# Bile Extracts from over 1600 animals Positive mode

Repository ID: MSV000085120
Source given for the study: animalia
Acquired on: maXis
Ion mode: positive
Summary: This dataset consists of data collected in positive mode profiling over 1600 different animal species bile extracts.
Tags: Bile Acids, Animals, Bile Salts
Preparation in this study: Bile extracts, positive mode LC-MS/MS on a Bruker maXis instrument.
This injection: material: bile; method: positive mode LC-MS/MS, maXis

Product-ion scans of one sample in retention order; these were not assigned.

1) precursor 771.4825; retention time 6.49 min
96.920 = 18; 123.090 = 23; 124.996 = 32; 133.085 = 22; 146.981 = 48
168.962 = 20; 170.064 = 17; 184.022 = 31; 184.072 = 974; 185.074 = 88
186.072 = 23; 264.253 = 18; 274.102 = 17; 279.132 = 23; 301.155 = 21
351.072 = 17; 418.236 = 22; 447.211 = 19; 494.247 = 18; 504.343 = 17
506.330 = 20; 543.294 = 18; 546.344 = 16; 577.138 = 22; 627.506 = 20
639.307 = 17; 769.480 = 24; 771.484 = 999

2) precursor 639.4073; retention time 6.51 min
107.086 = 7; 121.031 = 5; 165.094 = 6; 181.095 = 5; 181.121 = 6
184.073 = 115; 185.073 = 12; 291.208 = 5; 297.055 = 6; 301.144 = 20
315.068 = 6; 331.174 = 7; 331.221 = 35; 332.229 = 9; 333.214 = 6
359.200 = 7; 359.260 = 8; 363.258 = 5; 365.118 = 9; 375.193 = 6
375.257 = 7; 375.690 = 5; 381.130 = 6; 513.262 = 9; 567.305 = 6
636.414 = 8; 637.319 = 6; 639.406 = 999

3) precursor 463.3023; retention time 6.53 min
111.040 = 9; 127.034 = 8; 155.007 = 16; 171.059 = 11; 184.073 = 8
185.113 = 5; 188.063 = 11; 199.090 = 17; 201.074 = 5; 215.086 = 8
218.071 = 8; 243.118 = 6; 294.312 = 112; 312.320 = 27; 337.159 = 28
338.166 = 5; 377.157 = 8; 377.196 = 15; 378.197 = 6; 392.299 = 7
448.304 = 5; 463.301 = 999

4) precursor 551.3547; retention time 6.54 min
104.083 = 16; 104.105 = 110; 105.109 = 9; 114.098 = 9; 124.995 = 28
163.011 = 15; 171.057 = 15; 184.072 = 887; 185.078 = 45; 207.998 = 30
215.092 = 11; 258.110 = 23; 301.136 = 23; 337.196 = 14; 341.302 = 26
342.303 = 17; 355.211 = 11; 367.292 = 18; 367.321 = 23; 368.331 = 17
461.263 = 34; 462.263 = 14; 465.241 = 11; 473.301 = 11; 532.370 = 31
551.354 = 999

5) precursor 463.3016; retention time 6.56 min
110.869 = 8; 127.037 = 23; 141.011 = 9; 149.064 = 7; 155.007 = 12
155.060 = 7; 155.109 = 9; 162.059 = 8; 171.041 = 7; 184.071 = 12
185.083 = 9; 188.036 = 11; 188.063 = 12; 199.073 = 11; 199.098 = 9
201.079 = 7; 202.164 = 7; 215.081 = 15; 294.313 = 266; 295.317 = 18
312.262 = 7; 312.321 = 73; 336.157 = 9; 337.088 = 7; 337.159 = 43
375.182 = 7; 393.277 = 7; 463.301 = 999

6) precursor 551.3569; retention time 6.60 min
95.084 = 21; 104.105 = 66; 114.052 = 21; 116.054 = 23; 121.061 = 20
131.012 = 21; 137.118 = 20; 155.062 = 21; 163.014 = 31; 184.072 = 375
218.076 = 19; 287.150 = 20; 301.134 = 73; 301.182 = 22; 327.229 = 20
332.173 = 20; 337.197 = 22; 339.216 = 20; 341.301 = 46; 342.057 = 19
355.213 = 20; 371.165 = 23; 461.274 = 34; 463.267 = 19; 471.346 = 35
506.342 = 31; 508.210 = 21; 551.353 = 999

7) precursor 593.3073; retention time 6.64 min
104.109 = 14; 165.091 = 13; 184.031 = 13; 184.075 = 55; 189.020 = 12
196.076 = 13; 197.080 = 15; 233.063 = 13; 245.072 = 65; 246.078 = 20
259.077 = 17; 301.139 = 634; 302.083 = 15; 302.143 = 158; 303.149 = 23
311.252 = 17; 312.260 = 14; 315.070 = 38; 315.153 = 999; 315.219 = 24
316.158 = 238; 317.164 = 25; 317.249 = 18; 319.165 = 19; 321.239 = 13
334.172 = 13; 478.293 = 13; 591.368 = 14

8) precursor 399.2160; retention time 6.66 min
109.017 = 113; 124.999 = 155; 133.971 = 120; 157.990 = 114; 158.968 = 66
159.009 = 999; 160.002 = 113; 163.016 = 91; 184.074 = 584; 225.135 = 72
263.199 = 65; 264.262 = 91; 311.286 = 253; 312.177 = 73; 312.291 = 77
313.181 = 798; 314.176 = 80; 315.181 = 95; 321.209 = 133; 329.192 = 80
331.218 = 107; 337.207 = 134; 339.210 = 245; 340.229 = 95; 357.178 = 78
357.226 = 129; 358.243 = 70; 399.219 = 335

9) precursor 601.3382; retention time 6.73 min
98.986 = 69; 102.094 = 51; 109.101 = 74; 155.005 = 46; 184.064 = 222
199.021 = 55; 243.217 = 50; 261.026 = 65; 285.263 = 66; 289.725 = 51
301.144 = 225; 302.115 = 54; 302.146 = 58; 305.254 = 57; 309.211 = 85
310.195 = 67; 311.205 = 75; 311.256 = 52; 315.150 = 95; 321.207 = 108
325.204 = 81; 341.244 = 66; 341.300 = 999; 342.309 = 227; 343.309 = 66
506.349 = 52; 599.297 = 86; 599.383 = 54

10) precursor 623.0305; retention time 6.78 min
184.073 = 787; 247.935 = 50; 269.936 = 55; 283.023 = 50; 287.945 = 49
289.940 = 84; 290.926 = 62; 301.140 = 120; 329.957 = 70; 331.958 = 117
351.961 = 57; 352.944 = 61; 353.957 = 61; 373.965 = 65; 391.968 = 47
393.973 = 218; 413.974 = 137; 415.975 = 139; 455.985 = 264; 457.984 = 103
475.991 = 233; 477.989 = 433; 478.981 = 63; 540.006 = 981; 540.982 = 56
541.017 = 81; 558.019 = 392; 623.030 = 999

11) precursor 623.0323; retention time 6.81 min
125.993 = 59; 184.074 = 287; 185.074 = 56; 269.937 = 62; 274.930 = 52
287.942 = 62; 289.940 = 93; 290.919 = 62; 301.139 = 173; 331.953 = 110
333.952 = 74; 345.235 = 100; 351.954 = 93; 353.952 = 90; 373.961 = 70
393.969 = 280; 413.973 = 142; 415.974 = 139; 416.961 = 56; 455.990 = 217
475.996 = 296; 477.990 = 413; 478.982 = 71; 540.008 = 992; 541.006 = 144
558.014 = 278; 559.029 = 54; 623.033 = 999

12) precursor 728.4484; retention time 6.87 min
109.096 = 47; 146.979 = 178; 159.077 = 36; 163.010 = 34; 176.069 = 55
184.072 = 999; 185.074 = 126; 253.120 = 35; 253.998 = 36; 267.158 = 100
289.137 = 52; 337.205 = 36; 341.295 = 48; 355.226 = 40; 399.202 = 61
403.272 = 56; 434.258 = 52; 489.351 = 64; 542.412 = 44; 543.406 = 39
545.314 = 110; 545.380 = 557; 546.356 = 143; 547.400 = 98; 669.249 = 46
669.379 = 321; 670.340 = 50; 670.385 = 57

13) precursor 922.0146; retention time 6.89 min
121.068 = 54; 148.995 = 51; 184.073 = 589; 185.063 = 58; 203.097 = 50
204.089 = 68; 233.115 = 73; 279.250 = 53; 301.140 = 280; 302.131 = 72
490.310 = 48; 497.245 = 48; 502.338 = 80; 541.024 = 52; 594.962 = 48
603.521 = 58; 625.512 = 53; 626.436 = 62; 626.524 = 60; 649.420 = 48
677.964 = 71; 782.541 = 85; 782.574 = 110; 789.989 = 56; 800.543 = 48
808.589 = 170; 809.594 = 51; 922.015 = 999

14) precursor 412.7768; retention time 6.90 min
107.087 = 127; 121.105 = 104; 135.107 = 92; 149.085 = 88; 159.112 = 85
161.094 = 211; 161.133 = 177; 163.013 = 264; 163.144 = 93; 171.005 = 109
173.093 = 96; 175.111 = 95; 175.147 = 93; 184.072 = 233; 187.147 = 88
201.153 = 101; 201.165 = 151; 202.166 = 84; 269.189 = 96; 275.199 = 261
301.131 = 129; 319.160 = 148; 319.186 = 150; 337.202 = 999; 338.196 = 139
341.212 = 86; 355.224 = 141; 359.254 = 170

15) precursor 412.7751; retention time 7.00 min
109.102 = 61; 121.095 = 64; 124.998 = 118; 155.146 = 59; 161.136 = 65
163.018 = 73; 175.144 = 63; 184.073 = 189; 197.137 = 62; 237.169 = 69
277.217 = 202; 301.110 = 66; 301.133 = 67; 319.198 = 172; 320.205 = 57
337.207 = 999; 338.205 = 248; 339.214 = 72; 340.217 = 58; 341.243 = 68
343.021 = 59; 343.199 = 87; 355.222 = 114; 356.201 = 82; 357.226 = 84
359.252 = 87; 367.310 = 106; 395.293 = 79

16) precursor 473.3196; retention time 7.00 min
184.068 = 170; 253.051 = 54; 288.204 = 68; 413.284 = 75; 433.262 = 54
471.323 = 56; 473.318 = 999

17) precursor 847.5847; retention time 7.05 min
135.006 = 26; 146.979 = 128; 168.970 = 27; 184.071 = 677; 185.071 = 67
337.238 = 23; 365.124 = 22; 435.200 = 88; 435.284 = 999; 436.292 = 285
437.288 = 57; 451.264 = 30; 453.293 = 360; 454.307 = 94; 455.304 = 23
476.255 = 30; 476.317 = 71; 477.300 = 31; 478.319 = 27; 504.239 = 25
504.345 = 37; 588.324 = 32; 597.462 = 28; 599.487 = 43; 663.547 = 35
723.422 = 25; 725.509 = 25; 782.551 = 41

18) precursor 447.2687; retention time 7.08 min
135.114 = 74; 137.046 = 63; 140.039 = 119; 145.097 = 76; 157.123 = 72
158.023 = 56; 172.028 = 119; 184.074 = 215; 198.973 = 76; 216.976 = 56
228.081 = 64; 229.077 = 58; 321.127 = 149; 322.134 = 87; 339.216 = 55
445.311 = 74; 447.263 = 999

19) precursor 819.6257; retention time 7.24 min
184.073 = 301; 185.077 = 20; 421.305 = 999; 422.223 = 18; 422.307 = 300
423.313 = 39; 439.194 = 11; 439.316 = 420; 440.322 = 108; 441.325 = 24
462.330 = 35; 463.337 = 11

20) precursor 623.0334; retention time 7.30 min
125.990 = 55; 184.072 = 97; 269.942 = 59; 287.946 = 49; 289.939 = 45
292.921 = 65; 329.949 = 42; 331.953 = 165; 351.957 = 83; 353.939 = 53
371.969 = 62; 373.963 = 68; 391.964 = 47; 393.974 = 272; 394.969 = 44
413.977 = 173; 415.972 = 91; 455.988 = 218; 457.984 = 78; 476.000 = 207
477.988 = 455; 478.993 = 79; 540.005 = 999; 541.015 = 117; 558.012 = 339
559.023 = 45; 602.039 = 51; 623.032 = 983

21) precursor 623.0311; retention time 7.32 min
125.979 = 44; 184.075 = 82; 204.973 = 74; 247.929 = 44; 289.946 = 66
290.929 = 68; 291.930 = 65; 311.952 = 44; 329.949 = 52; 331.951 = 106
333.943 = 74; 351.962 = 52; 373.964 = 69; 393.970 = 260; 413.943 = 53
413.978 = 168; 415.972 = 157; 455.993 = 133; 457.985 = 51; 475.993 = 207
477.990 = 329; 478.985 = 91; 540.006 = 999; 541.002 = 112; 557.930 = 54
558.018 = 258; 559.018 = 50; 623.032 = 856

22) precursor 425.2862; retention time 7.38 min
109.104 = 62; 113.063 = 38; 151.149 = 39; 170.122 = 40; 184.074 = 155
209.157 = 46; 235.199 = 43; 255.054 = 38; 255.089 = 69; 301.138 = 40
311.147 = 58; 315.230 = 45; 333.130 = 47; 336.328 = 40; 384.285 = 39
425.288 = 999

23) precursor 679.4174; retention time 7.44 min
121.059 = 20; 140.067 = 22; 166.071 = 23; 173.121 = 34; 184.034 = 45
184.073 = 999; 185.075 = 33; 186.079 = 22; 206.878 = 22; 268.270 = 28
301.141 = 31; 333.093 = 35; 349.051 = 23; 357.210 = 23; 403.311 = 28
405.307 = 31; 469.273 = 23; 480.332 = 22; 493.336 = 21; 495.400 = 138
496.393 = 70; 515.235 = 21; 525.236 = 23; 660.683 = 20; 676.482 = 24
679.415 = 405

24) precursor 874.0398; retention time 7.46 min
133.081 = 94; 175.094 = 95; 177.094 = 68; 177.107 = 71; 184.069 = 429
239.152 = 65; 254.289 = 50; 502.323 = 61; 506.360 = 71; 507.367 = 58
539.788 = 58; 604.548 = 48; 625.505 = 93; 626.514 = 69; 746.425 = 49
749.440 = 73; 749.507 = 245; 750.544 = 67; 808.400 = 61; 808.574 = 999
809.580 = 318; 810.594 = 77; 812.453 = 65; 813.533 = 61; 855.486 = 53
870.502 = 61; 870.575 = 75; 874.036 = 95

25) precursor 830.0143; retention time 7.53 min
146.979 = 132; 164.993 = 18; 184.072 = 999; 185.079 = 90; 204.085 = 20
206.055 = 25; 301.221 = 48; 443.234 = 24; 507.347 = 27; 522.274 = 23
645.489 = 26; 647.510 = 30; 649.518 = 110; 650.529 = 74; 651.523 = 34
670.632 = 19; 769.475 = 30; 771.497 = 19; 772.429 = 29; 773.512 = 155
774.507 = 50; 775.512 = 23; 782.558 = 35; 808.583 = 43; 826.548 = 29
826.607 = 27; 827.518 = 23; 830.006 = 54

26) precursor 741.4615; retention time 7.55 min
131.065 = 8; 133.085 = 24; 175.097 = 11; 177.110 = 12; 184.073 = 39
188.101 = 5; 219.128 = 6; 221.121 = 8; 261.220 = 7; 289.211 = 12
481.261 = 6; 525.297 = 5; 569.307 = 7; 603.534 = 27; 613.346 = 7
713.461 = 7; 730.463 = 8; 737.925 = 13; 738.422 = 8; 738.946 = 10
739.452 = 12; 741.457 = 999

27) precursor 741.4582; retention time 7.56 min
133.085 = 13; 177.108 = 6; 184.071 = 24; 245.183 = 5; 289.211 = 7
481.260 = 6; 525.278 = 7; 603.532 = 17; 737.451 = 6; 737.930 = 8
738.431 = 13; 739.457 = 5; 741.458 = 999

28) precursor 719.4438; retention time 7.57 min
131.069 = 8; 133.084 = 21; 159.080 = 5; 165.088 = 6; 175.094 = 10
177.113 = 28; 179.104 = 5; 184.074 = 46; 221.141 = 5; 277.220 = 5
289.211 = 8; 437.232 = 6; 481.262 = 7; 525.281 = 6; 569.344 = 5
577.525 = 15; 578.522 = 6; 669.418 = 8; 715.915 = 8; 716.410 = 14
716.966 = 7; 717.474 = 6; 719.445 = 999

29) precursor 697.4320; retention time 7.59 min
133.085 = 11; 177.110 = 10; 184.073 = 6; 289.216 = 7; 525.293 = 5
693.906 = 13; 694.401 = 9; 694.911 = 5; 695.455 = 7; 697.432 = 999

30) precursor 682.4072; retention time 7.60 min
120.074 = 65; 133.081 = 180; 135.075 = 98; 177.091 = 165; 177.117 = 79
184.070 = 489; 185.077 = 141; 245.194 = 67; 261.192 = 82; 335.243 = 69
351.203 = 69; 393.197 = 73; 405.324 = 71; 437.224 = 100; 481.265 = 153
495.243 = 100; 495.403 = 80; 525.287 = 71; 539.276 = 104; 551.310 = 77
569.281 = 71; 581.365 = 77; 625.386 = 95; 649.376 = 81; 669.352 = 72
669.405 = 67; 670.403 = 110; 682.409 = 999

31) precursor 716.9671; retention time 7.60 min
131.066 = 140; 133.061 = 127; 133.087 = 337; 177.093 = 156; 177.114 = 183
184.073 = 999; 221.118 = 173; 221.140 = 125; 245.189 = 144; 261.225 = 136
289.210 = 280; 291.221 = 205; 371.215 = 122; 437.232 = 171; 481.260 = 179
525.292 = 279; 569.309 = 114; 575.501 = 173; 576.501 = 156; 577.518 = 209
578.529 = 173; 581.376 = 121; 596.326 = 112; 613.324 = 141; 625.345 = 109
657.378 = 117; 715.355 = 243; 715.413 = 791

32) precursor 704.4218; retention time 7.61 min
133.085 = 93; 177.084 = 25; 177.120 = 26; 184.072 = 999; 185.073 = 51
186.078 = 34; 188.071 = 32; 261.225 = 40; 277.218 = 31; 301.117 = 29
301.138 = 38; 313.262 = 33; 335.143 = 32; 378.016 = 24; 440.261 = 25
461.266 = 27; 507.270 = 28; 531.404 = 25; 556.972 = 24; 577.516 = 27
581.301 = 25; 589.196 = 25; 603.482 = 26; 642.262 = 26; 657.370 = 29
701.378 = 31; 701.472 = 73; 702.507 = 30

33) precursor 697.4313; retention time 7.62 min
131.068 = 8; 133.076 = 11; 175.094 = 7; 177.089 = 11; 177.107 = 8
184.071 = 25; 245.187 = 10; 261.197 = 5; 289.216 = 8; 301.141 = 6
337.201 = 10; 371.214 = 7; 437.234 = 6; 481.260 = 11; 506.360 = 6
525.297 = 10; 581.361 = 7; 613.342 = 5; 669.422 = 5; 693.911 = 8
694.917 = 5; 697.430 = 999

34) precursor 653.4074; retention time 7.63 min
133.082 = 14; 147.083 = 5; 175.098 = 6; 177.109 = 11; 179.106 = 6
184.071 = 22; 221.139 = 6; 261.224 = 5; 289.221 = 7; 301.142 = 6
393.207 = 8; 437.235 = 8; 481.256 = 6; 525.284 = 5; 625.384 = 6
649.882 = 5; 650.384 = 11; 651.408 = 8; 653.404 = 999

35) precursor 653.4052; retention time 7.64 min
650.378 = 6; 653.404 = 999

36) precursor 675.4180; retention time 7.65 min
133.077 = 12; 149.097 = 10; 175.091 = 7; 177.082 = 7; 179.106 = 10
184.071 = 105; 185.089 = 7; 221.117 = 12; 245.189 = 8; 261.225 = 9
265.141 = 7; 289.217 = 11; 481.232 = 8; 481.267 = 7; 525.254 = 8
569.292 = 12; 569.323 = 13; 581.380 = 7; 613.341 = 10; 657.389 = 8
669.395 = 7; 669.429 = 8; 671.368 = 7; 671.881 = 7; 672.385 = 8
673.346 = 7; 673.417 = 14; 675.419 = 999

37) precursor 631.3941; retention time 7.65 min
133.085 = 12; 149.094 = 5; 175.096 = 7; 177.094 = 5; 184.076 = 6
327.219 = 7; 393.206 = 7; 437.230 = 7; 537.335 = 5; 627.854 = 5
628.360 = 10; 631.391 = 999

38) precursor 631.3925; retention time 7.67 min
133.085 = 5; 177.095 = 5; 437.236 = 7; 627.863 = 7; 629.435 = 5
631.390 = 999

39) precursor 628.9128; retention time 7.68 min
133.068 = 424; 133.086 = 821; 135.078 = 525; 159.080 = 400; 175.100 = 474
177.085 = 669; 177.110 = 666; 221.115 = 340; 243.123 = 387; 245.190 = 619
247.198 = 447; 255.149 = 357; 261.217 = 636; 274.094 = 363; 289.219 = 333
301.132 = 999; 302.138 = 955; 351.238 = 414; 437.234 = 653; 525.295 = 478
539.308 = 320; 559.118 = 811; 561.137 = 387; 569.303 = 501; 581.357 = 330
625.388 = 461; 627.328 = 683; 627.362 = 774

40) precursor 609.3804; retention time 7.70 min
96.092 = 8; 133.077 = 7; 171.068 = 9; 175.099 = 20; 184.076 = 15
199.101 = 9; 219.128 = 7; 245.197 = 7; 249.102 = 8; 249.148 = 11
251.130 = 7; 253.138 = 7; 261.191 = 9; 261.221 = 12; 289.202 = 10
301.143 = 9; 303.133 = 7; 349.166 = 10; 381.291 = 10; 393.197 = 11
437.234 = 10; 469.233 = 7; 537.327 = 10; 606.350 = 11; 606.432 = 10
607.318 = 10; 607.427 = 16; 609.377 = 999

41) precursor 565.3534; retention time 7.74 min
101.056 = 16; 127.040 = 22; 133.085 = 48; 151.150 = 16; 156.075 = 19
172.023 = 15; 199.088 = 26; 245.167 = 18; 245.189 = 24; 261.212 = 25
261.243 = 23; 289.060 = 16; 289.219 = 22; 341.326 = 17; 393.170 = 15
393.208 = 27; 451.221 = 16; 521.381 = 16; 554.096 = 15; 562.393 = 36
563.300 = 21; 563.350 = 20; 563.391 = 31; 565.353 = 999

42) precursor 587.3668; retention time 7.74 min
106.068 = 63; 109.069 = 42; 137.042 = 50; 158.961 = 52; 171.057 = 69
171.096 = 44; 172.061 = 45; 174.053 = 70; 175.087 = 53; 184.070 = 92
191.082 = 50; 215.093 = 41; 243.123 = 49; 294.019 = 42; 301.126 = 55
324.135 = 71; 347.151 = 55; 381.287 = 42; 478.335 = 41; 493.330 = 43
505.374 = 77; 517.440 = 40; 525.277 = 78; 569.236 = 44; 585.282 = 68
585.407 = 83; 585.447 = 52; 587.365 = 999

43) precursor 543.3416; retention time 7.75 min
111.041 = 28; 123.086 = 28; 131.063 = 28; 141.081 = 34; 149.061 = 39
149.094 = 34; 163.119 = 31; 171.056 = 47; 171.104 = 36; 177.091 = 38
184.070 = 41; 200.949 = 43; 232.099 = 42; 247.124 = 28; 247.159 = 38
278.220 = 30; 282.689 = 32; 285.241 = 28; 317.123 = 31; 356.199 = 30
377.204 = 32; 387.239 = 34; 393.194 = 34; 472.173 = 28; 513.228 = 31
541.391 = 39; 541.458 = 28; 543.339 = 999

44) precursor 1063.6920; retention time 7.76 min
146.975 = 141; 184.074 = 264; 227.131 = 50; 241.142 = 45; 316.176 = 47
334.218 = 47; 336.085 = 44; 466.284 = 54; 493.339 = 49; 558.261 = 45
599.541 = 45; 603.541 = 46; 626.536 = 91; 723.507 = 61; 749.518 = 100
750.442 = 59; 750.505 = 80; 782.498 = 77; 782.562 = 70; 783.553 = 46
784.561 = 58; 808.578 = 410; 809.580 = 94; 838.694 = 43; 1063.688 = 999

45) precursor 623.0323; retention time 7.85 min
125.993 = 59; 204.971 = 52; 248.979 = 57; 269.936 = 59; 287.945 = 74
289.946 = 66; 290.929 = 55; 309.958 = 53; 331.956 = 142; 351.949 = 57
351.966 = 58; 352.946 = 100; 353.935 = 51; 354.942 = 56; 393.967 = 196
411.984 = 56; 413.979 = 182; 415.972 = 171; 434.954 = 57; 455.986 = 272
475.935 = 95; 475.998 = 184; 477.992 = 515; 478.977 = 53; 540.006 = 805
541.012 = 100; 558.008 = 316; 623.030 = 999

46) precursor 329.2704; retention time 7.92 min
124.999 = 38; 131.068 = 38; 152.058 = 64; 157.097 = 42; 159.086 = 46
178.125 = 43; 184.031 = 83; 184.071 = 999; 228.087 = 50; 233.039 = 60
236.237 = 410; 237.237 = 111; 251.048 = 45; 264.267 = 226; 269.230 = 37
327.008 = 67; 327.072 = 237; 329.266 = 48

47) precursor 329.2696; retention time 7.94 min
107.079 = 35; 110.096 = 37; 124.979 = 31; 125.003 = 62; 152.059 = 63
153.069 = 50; 180.157 = 30; 184.072 = 999; 185.078 = 55; 187.022 = 35
208.192 = 30; 228.096 = 35; 228.227 = 34; 233.013 = 41; 233.033 = 56
236.237 = 378; 237.191 = 35; 237.237 = 90; 251.035 = 31; 256.261 = 54
262.223 = 31; 264.218 = 32; 264.265 = 322; 265.271 = 69; 327.079 = 119

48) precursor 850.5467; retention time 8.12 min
135.116 = 61; 146.933 = 49; 146.982 = 370; 163.936 = 46; 184.072 = 999
478.311 = 69; 577.480 = 89; 577.517 = 81; 578.521 = 56; 597.479 = 89
598.508 = 101; 599.503 = 242; 600.514 = 52; 665.520 = 71; 723.423 = 57
723.490 = 215; 724.416 = 90; 724.488 = 62; 749.512 = 47; 780.548 = 69
780.617 = 48; 781.534 = 51; 782.390 = 55; 782.568 = 414; 783.576 = 165
784.574 = 85; 788.536 = 48; 847.567 = 45

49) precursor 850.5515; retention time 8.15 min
146.980 = 862; 164.992 = 138; 184.070 = 999; 467.324 = 66; 577.528 = 156
578.516 = 121; 597.271 = 58; 597.484 = 129; 599.398 = 63; 599.502 = 241
600.507 = 124; 625.508 = 63; 663.482 = 58; 663.529 = 61; 664.513 = 98
665.511 = 68; 721.483 = 62; 723.412 = 76; 723.493 = 368; 724.481 = 159
725.503 = 90; 780.548 = 84; 781.520 = 75; 782.487 = 138; 782.549 = 425
782.576 = 399; 783.448 = 62; 783.568 = 249

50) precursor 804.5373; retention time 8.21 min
146.980 = 199; 164.990 = 11; 184.072 = 314; 185.076 = 26; 189.013 = 13
301.139 = 88; 302.144 = 20; 413.263 = 999; 414.266 = 281; 415.270 = 62
465.240 = 13; 603.531 = 82; 621.477 = 12; 623.503 = 11; 625.513 = 175
626.516 = 20; 749.505 = 114; 750.500 = 16

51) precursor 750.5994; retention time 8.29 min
146.979 = 10; 184.072 = 248; 185.076 = 29; 189.015 = 28; 301.140 = 112
302.146 = 18; 360.321 = 22; 413.263 = 999; 414.266 = 280; 415.269 = 26
528.471 = 12
